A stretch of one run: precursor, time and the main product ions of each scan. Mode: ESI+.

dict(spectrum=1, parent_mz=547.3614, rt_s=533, ms2={233.0794: 0.011, 337.1073: 0.016, 544.3594: 0.041, 544.4150: 0.010, 544.8081: 0.015, 544.8555: 0.018, 545.3686: 0.159, 545.4275: 0.023, 547.3607: 1.000})

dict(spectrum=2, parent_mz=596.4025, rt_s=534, ms2={95.0874: 0.022, 109.1017: 0.018, 121.1014: 0.024, 137.1363: 0.019, 151.1488: 0.018, 279.2349: 0.051, 316.2025: 0.139, 317.2049: 0.027, 318.2155: 0.020, 557.4561: 0.044, 558.4615: 0.022, 593.4023: 0.079, 594.4126: 0.040, 596.4022: 1.000})

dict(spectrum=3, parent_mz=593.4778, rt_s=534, ms2={81.0711: 0.056, 95.0858: 0.066, 109.1004: 0.060, 121.1004: 0.049, 139.1128: 0.057, 161.1347: 0.050, 175.1496: 0.049, 279.2328: 0.140, 316.2023: 0.279, 317.2092: 0.082, 557.4574: 0.088, 590.3958: 0.082, 590.4589: 0.080, 591.3875: 1.000})

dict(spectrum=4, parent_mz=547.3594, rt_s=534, ms2={337.1078: 0.012, 544.3629: 0.014, 544.4286: 0.016, 544.8588: 0.016, 545.0549: 0.010, 545.2828: 0.011, 545.3672: 0.114, 547.3612: 1.000})

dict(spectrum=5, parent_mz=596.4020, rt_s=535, ms2={81.0707: 0.014, 95.0857: 0.019, 135.1186: 0.013, 139.1132: 0.019, 217.1224: 0.013, 277.2166: 0.013, 279.2330: 0.030, 280.2342: 0.012, 316.2027: 0.077, 317.2053: 0.018, 557.4589: 0.017, 593.4062: 0.042, 594.4238: 0.031, 596.4022: 1.000})

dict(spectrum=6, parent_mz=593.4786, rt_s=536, ms2={95.0874: 0.079, 139.1118: 0.058, 149.1351: 0.042, 279.2326: 0.087, 316.2025: 0.246, 317.2061: 0.077, 557.4522: 0.076, 559.4715: 0.051, 575.4675: 0.049, 590.3277: 0.056, 590.4110: 0.069, 590.4468: 0.052, 591.3871: 1.000, 591.5058: 0.071})

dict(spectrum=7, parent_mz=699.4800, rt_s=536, ms2={175.1343: 0.013, 349.1802: 0.014, 686.9958: 0.011, 687.1947: 0.022, 687.3996: 0.014, 687.5874: 0.013, 695.7878: 0.012, 695.9963: 0.027, 696.1961: 0.056, 696.3980: 0.019, 696.9646: 0.010, 697.4632: 0.034, 697.9604: 0.018, 699.4775: 1.000})

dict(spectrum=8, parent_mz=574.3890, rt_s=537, ms2={95.0852: 0.012, 123.1181: 0.015, 133.1024: 0.012, 147.1164: 0.021, 161.1339: 0.017, 279.2354: 0.020, 459.3488: 0.015, 461.3624: 0.011, 555.4436: 0.012, 557.4658: 0.014, 559.4744: 0.013, 571.4383: 0.012, 572.7217: 0.013, 574.3888: 1.000})

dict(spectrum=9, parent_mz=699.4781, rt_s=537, ms2={117.0922: 0.012, 175.1342: 0.015, 401.2371: 0.011, 687.1859: 0.014, 695.7926: 0.008, 695.9952: 0.023, 696.1970: 0.034, 696.3986: 0.027, 696.4766: 0.009, 696.5974: 0.012, 696.9412: 0.008, 697.4531: 0.024, 697.9607: 0.010, 699.4778: 1.000})

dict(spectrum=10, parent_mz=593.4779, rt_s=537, ms2={95.0863: 0.117, 109.1005: 0.089, 121.1030: 0.110, 139.1128: 0.100, 157.1249: 0.114, 279.2341: 0.276, 316.2040: 0.414, 389.3444: 0.104, 557.4575: 0.113, 590.3360: 0.090, 590.3980: 0.086, 590.4360: 0.119, 590.7170: 0.169, 591.3892: 1.000})

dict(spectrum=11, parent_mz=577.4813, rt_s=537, ms2={574.3890: 1.000, 574.8902: 0.754, 575.3929: 0.322, 575.8950: 0.089})

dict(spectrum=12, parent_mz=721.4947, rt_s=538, ms2={117.0926: 0.098, 184.0763: 0.085, 186.1261: 0.042, 233.1779: 0.039, 447.2934: 0.039, 505.3352: 0.040, 673.1996: 0.076, 705.0002: 0.040, 705.1976: 0.050, 718.4642: 0.051, 719.0715: 0.039, 719.4034: 0.057, 719.4755: 0.132, 721.4925: 1.000})

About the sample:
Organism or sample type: Homo sapiens
MS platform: impact
Method: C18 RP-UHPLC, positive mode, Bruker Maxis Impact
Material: Urine
Dataset: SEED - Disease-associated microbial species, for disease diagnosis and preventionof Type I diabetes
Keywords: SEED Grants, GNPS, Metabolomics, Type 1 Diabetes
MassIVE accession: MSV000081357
